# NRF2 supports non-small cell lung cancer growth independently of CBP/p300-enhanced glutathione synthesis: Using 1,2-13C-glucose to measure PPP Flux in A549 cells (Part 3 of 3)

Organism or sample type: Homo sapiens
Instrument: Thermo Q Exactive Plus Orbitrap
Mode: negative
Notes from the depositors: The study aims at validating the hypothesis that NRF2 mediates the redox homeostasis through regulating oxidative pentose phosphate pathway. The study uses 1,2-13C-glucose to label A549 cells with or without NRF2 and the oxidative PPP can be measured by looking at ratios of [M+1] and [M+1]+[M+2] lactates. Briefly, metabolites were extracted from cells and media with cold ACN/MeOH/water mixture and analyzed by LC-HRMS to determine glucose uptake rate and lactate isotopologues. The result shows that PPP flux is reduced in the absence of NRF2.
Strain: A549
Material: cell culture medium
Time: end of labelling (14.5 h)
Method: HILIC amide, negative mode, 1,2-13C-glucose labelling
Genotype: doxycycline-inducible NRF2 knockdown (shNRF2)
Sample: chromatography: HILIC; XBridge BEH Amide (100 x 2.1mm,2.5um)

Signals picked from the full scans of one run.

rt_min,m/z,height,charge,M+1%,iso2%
7.00,155.006,9.9e4,-,-,-
7.02,125.899,1.7e5,-,-,-
7.02,137.026,9.2e4,-,-,-
7.02,117.927,9.1e5,-,-,-
7.02,134.046,4.2e5,-,-,-
7.02,129.055,3.3e5,-,-,-
7.02,383.066,7.5e4,-,-,-
7.02,154.938,9.5e4,-,-,-
7.03,172.963,7.2e4,-,-,-
7.05,94.979,1.1e6,-,-,-
7.05,117.927,9.1e5,-,-,-
7.06,217.011,1.1e5,-,-,-
7.06,155.063,1.1e5,-,-,-
7.07,137.026,7.2e4,-,-,-
7.08,136.990,4.4e5,-,-,-
7.08,172.965,7.6e4,-,-,-
7.08,125.899,1.7e5,-,-,-
7.10,135.944,6.9e5,-,-,-
7.10,155.007,1.1e5,-,-,-
7.10,94.979,1.3e6,-,-,-
7.10,117.927,1.0e6,-,-,-
7.10,364.889,9.3e4,-,-,-
7.10,125.899,1.6e5,-,-,-
7.11,135.944,6.9e5,1,6,-
7.13,99.924,9.8e4,-,-,-
7.14,76.969,1.2e5,-,-,-
7.14,137.026,9.3e4,-,-,-
7.15,135.944,6.9e5,-,-,-
7.15,169.876,8.0e4,-,-,-
7.15,125.899,2.1e5,-,-,-
7.15,155.007,9.3e4,-,-,-
7.16,172.964,7.1e4,-,-,-
7.17,217.011,1.4e5,-,-,-
7.18,62.003,2.3e5,-,-,-
7.18,155.064,9.4e4,-,-,-
7.18,137.026,8.0e4,-,-,-
7.18,154.940,7.3e4,-,-,-
7.20,117.927,9.7e5,-,-,-
7.20,123.901,5.4e5,-,-,-
7.21,383.066,8.4e4,-,-,-
